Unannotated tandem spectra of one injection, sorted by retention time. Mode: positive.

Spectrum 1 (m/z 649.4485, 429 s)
masses: [649.4503,184.0735,646.4119,125.0006,185.0768,86.0966,647.3914]
heights: [999,241,19,11,9,8,7]

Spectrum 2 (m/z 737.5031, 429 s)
masses: [184.0736,737.5021,185.0746,734.5781]
heights: [999,971,114,68]

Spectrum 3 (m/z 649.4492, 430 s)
masses: [649.4511,184.0731,185.0775,646.4084,86.0977,466.2465]
heights: [999,356,17,16,15,13]

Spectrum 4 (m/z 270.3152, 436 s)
masses: [270.3153,85.1026,71.0876]
heights: [999,109,47]

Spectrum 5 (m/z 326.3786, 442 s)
masses: [326.3778,186.2204,187.2260]
heights: [999,143,34]

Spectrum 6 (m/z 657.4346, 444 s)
masses: [657.4315,184.0741,655.3875]
heights: [999,196,60]

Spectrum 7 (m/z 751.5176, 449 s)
masses: [751.5187,184.0725,185.0758,398.2427,577.5278,749.4386,748.6074,283.0221,361.2790]
heights: [999,126,30,27,25,16,15,12,12]

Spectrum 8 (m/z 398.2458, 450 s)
masses: [398.2458,339.2204]
heights: [999,28]

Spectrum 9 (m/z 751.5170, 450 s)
masses: [751.5153,184.0736,398.2452,577.5191,578.5296,748.4510,185.0764,145.1006,146.9829]
heights: [999,467,142,61,58,49,41,39,36]

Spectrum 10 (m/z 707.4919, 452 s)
masses: [707.4927,184.0724]
heights: [999,375]

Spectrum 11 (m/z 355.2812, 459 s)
masses: [355.2826,303.1854,335.1927,95.0880]
heights: [999,122,65,55]

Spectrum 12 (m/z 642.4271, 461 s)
masses: [642.4262,184.0720,465.2378]
heights: [999,58,49]

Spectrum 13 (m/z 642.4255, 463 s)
masses: [642.4237,184.0740,515.3152,574.3904]
heights: [999,109,54,50]

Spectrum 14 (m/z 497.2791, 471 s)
masses: [497.2785,322.3468,441.2195,184.0724,323.3498,442.2208,184.8911,158.9680,90.9786,340.3542]
heights: [999,214,201,125,118,89,68,57,40,39]

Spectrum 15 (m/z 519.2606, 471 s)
masses: [519.2598,363.1729,184.0724,307.1068,475.3183,176.9933,473.3043,251.0478]
heights: [999,184,58,52,49,47,46,43]

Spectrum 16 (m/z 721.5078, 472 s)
masses: [721.5065,184.0735,185.0744,519.2584,104.1090,125.0027]
heights: [999,444,25,18,18,18]

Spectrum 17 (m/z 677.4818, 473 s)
masses: [677.4802,184.0732,185.0773]
heights: [999,250,14]

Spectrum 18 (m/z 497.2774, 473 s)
masses: [497.2812,441.2150,322.3487,184.0739,442.2216,323.3452,158.9634]
heights: [999,212,204,189,83,56,49]

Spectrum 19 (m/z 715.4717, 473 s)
masses: [715.4733,184.0730,519.2691,712.4462,713.4598]
heights: [999,605,53,41,37]

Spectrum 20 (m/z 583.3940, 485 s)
masses: [583.3926,184.0737,558.0030,519.2559,389.2471,117.0915]
heights: [999,61,36,22,15,14]

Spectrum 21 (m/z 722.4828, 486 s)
masses: [722.4828,184.0730,185.0752,720.5900,108.0866,175.1323,117.0893]
heights: [999,848,124,60,40,36,29]

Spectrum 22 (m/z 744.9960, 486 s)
masses: [184.0730,744.9944,185.0776,605.5569,186.0760]
heights: [999,395,55,28,21]

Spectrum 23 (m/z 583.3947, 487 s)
masses: [583.3924,184.0724,558.0148,389.2521,505.3429]
heights: [999,41,24,23,12]

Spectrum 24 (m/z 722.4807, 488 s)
masses: [722.4807,184.0739,185.0777,720.5965,720.4842]
heights: [999,947,62,42,27]

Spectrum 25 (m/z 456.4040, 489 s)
masses: [456.4029,85.0300,397.3309,184.0728,144.1000,398.3344,86.0334]
heights: [999,717,171,110,91,88,61]

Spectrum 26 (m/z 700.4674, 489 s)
masses: [700.4663,184.0727,565.3615,226.9513]
heights: [999,370,40,37]

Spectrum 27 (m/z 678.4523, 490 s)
masses: [678.4517,184.0746,200.9524]
heights: [999,104,25]

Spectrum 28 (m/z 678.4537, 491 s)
masses: [678.4540,184.0722]
heights: [999,103]

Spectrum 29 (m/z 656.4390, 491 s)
masses: [656.4408,184.0729,653.4094,519.2623]
heights: [999,139,44,42]

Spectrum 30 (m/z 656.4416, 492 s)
masses: [656.4397,184.0724,653.4166,519.2658,158.9616]
heights: [999,125,69,45,32]

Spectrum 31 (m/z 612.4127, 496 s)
masses: [612.4121,184.0724]
heights: [999,103]

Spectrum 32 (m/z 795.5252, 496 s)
masses: [184.0734,795.5290,185.0776,606.5534,146.9814,737.4408,195.0014,607.5554,86.0984,186.0775,613.4398,198.9751]
heights: [999,452,89,33,29,27,27,27,27,25,21,20]

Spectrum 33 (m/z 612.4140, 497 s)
masses: [612.4141,184.0724,157.1042]
heights: [999,41,18]

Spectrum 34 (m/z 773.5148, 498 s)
masses: [184.0730,773.5118,185.0764,195.0015]
heights: [999,307,53,46]

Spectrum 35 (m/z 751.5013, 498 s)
masses: [751.5002,184.0725,577.5209,185.0795,124.9969,749.4170,749.5151,697.4661,578.5228]
heights: [999,507,68,65,35,29,29,28,26]

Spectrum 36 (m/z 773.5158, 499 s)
masses: [184.0729,773.5131,185.0760,195.0022]
heights: [999,264,52,36]

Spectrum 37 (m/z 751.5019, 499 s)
masses: [751.5020,184.0724,185.0763,577.5199,567.4004,691.3909,146.9810,551.4990,186.0778,361.2718,569.4106,573.4853,568.4037,578.5169]
heights: [999,515,88,80,68,62,62,44,33,32,30,28,26,25]

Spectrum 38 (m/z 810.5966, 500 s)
masses: [810.5973,184.0728,146.9819,751.5237,627.5303,752.5272,605.5488,628.5353,753.4663,629.4752,808.5808,606.5518,749.5067,86.0977]
heights: [999,868,846,525,424,238,234,194,181,181,171,100,99,96]

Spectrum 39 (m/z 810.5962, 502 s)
masses: [146.9816,184.0729,810.5963,751.5229,627.5306,629.4742,605.5490,753.4670,752.5264,628.5343,808.5806,86.0978,630.4780,606.5515]
heights: [999,978,766,450,393,299,225,220,207,174,137,128,122,99]

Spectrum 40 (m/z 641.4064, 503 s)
masses: [641.4058,639.3918,638.3904,301.2089,184.0732,134.0563,556.3425,184.8904]
heights: [999,205,30,16,15,14,13,10]

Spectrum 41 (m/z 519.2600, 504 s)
masses: [519.2601,516.3930,517.3968,184.0768]
heights: [999,112,48,22]

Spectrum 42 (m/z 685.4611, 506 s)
masses: [685.4612,184.0744,175.1354,664.7656]
heights: [999,51,26,25]

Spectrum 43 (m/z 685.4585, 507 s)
masses: [685.4599,184.0737,683.4062,327.2267,335.2221]
heights: [999,40,37,32,28]

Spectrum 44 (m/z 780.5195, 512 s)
masses: [780.5201,184.0727,146.9816,723.4849,599.5013,725.5100,577.5117,185.0770,601.5107,579.5354,86.0984,598.5482,778.4892,600.4984]
heights: [999,926,272,127,98,78,71,62,56,54,49,44,43,42]

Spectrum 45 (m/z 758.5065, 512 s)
masses: [184.0729,758.5085,185.0748]
heights: [999,156,37]

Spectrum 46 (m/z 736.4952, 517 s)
masses: [184.0722,736.4991,734.5646,185.0750,124.9992]
heights: [999,386,78,55,24]

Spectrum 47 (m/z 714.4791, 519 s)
masses: [714.4797,184.0735,710.9616,280.1872,226.9525,711.4552,389.2480]
heights: [999,207,39,37,36,28,27]

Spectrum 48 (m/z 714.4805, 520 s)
masses: [714.4839,184.0731,184.8887,117.0918,158.9672]
heights: [999,184,42,36,30]

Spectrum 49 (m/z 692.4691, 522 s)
masses: [692.4660,184.0730,226.9491,669.4306]
heights: [999,140,39,39]

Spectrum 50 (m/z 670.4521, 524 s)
masses: [670.4542,184.0722,622.0333,117.0905,667.4195,389.2451,505.3309,506.3320]
heights: [999,61,32,19,19,17,16,15]

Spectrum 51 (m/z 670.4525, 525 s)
masses: [670.4534,184.0727,622.0239,447.2866,175.1314,117.0896,563.3817,158.9643,389.2495,226.9512]
heights: [999,26,25,13,12,12,11,10,9,9]

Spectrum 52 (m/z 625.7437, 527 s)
masses: [623.0298,622.0256,624.0294,540.0024,625.7376,541.0051,558.0143,477.9889,455.9863,393.9665,415.9697,289.9421,331.9509,475.9874]
heights: [999,975,189,135,112,85,70,69,41,40,36,33,33,33]

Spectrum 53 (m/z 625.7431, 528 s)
masses: [623.0292,622.0258,624.0304,540.0031,625.7408,541.0044,477.9869,393.9673,558.0159,475.9882,415.9692,559.0150,455.9866,413.9723]
heights: [999,950,163,145,122,104,75,59,47,38,35,31,31,31]

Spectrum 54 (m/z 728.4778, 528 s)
masses: [728.4778,184.0735,704.1163,704.4581,339.2806,703.4449,226.9495,148.9969]
heights: [999,415,80,64,63,48,45,40]

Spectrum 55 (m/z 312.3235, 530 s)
masses: [312.3248,88.0767,184.8855,90.9783]
heights: [999,143,28,22]

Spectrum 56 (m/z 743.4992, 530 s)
masses: [184.0723,743.4986,185.0768,605.5566,603.5272,683.4996,125.0004,739.9711,601.5129,684.4958]
heights: [999,707,44,37,37,32,31,30,27,22]

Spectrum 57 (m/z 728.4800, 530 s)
masses: [728.4794,184.0722,703.7918,339.2872,703.4509,226.9509,148.9939]
heights: [999,553,103,81,80,68,64]

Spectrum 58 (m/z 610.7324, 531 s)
masses: [610.7317,184.0689,200.9497]
heights: [999,108,66]

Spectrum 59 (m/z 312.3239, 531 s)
masses: [312.3246,88.0762,310.3049]
heights: [999,146,33]

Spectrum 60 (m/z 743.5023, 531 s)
masses: [184.0723,743.5005,605.5473,601.5211,146.9822,185.0725,265.9605,683.5001,86.0977,599.4955,577.5148,684.4960,226.9513,603.5291]
heights: [999,660,48,33,30,30,29,29,28,25,23,22,21,21]

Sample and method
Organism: Mus musculus
Instrument: impact
Preparation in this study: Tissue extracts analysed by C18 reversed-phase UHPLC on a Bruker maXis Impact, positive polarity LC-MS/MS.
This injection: material: uterus; method: C18 RP-UHPLC positive maXis Impact
Accession: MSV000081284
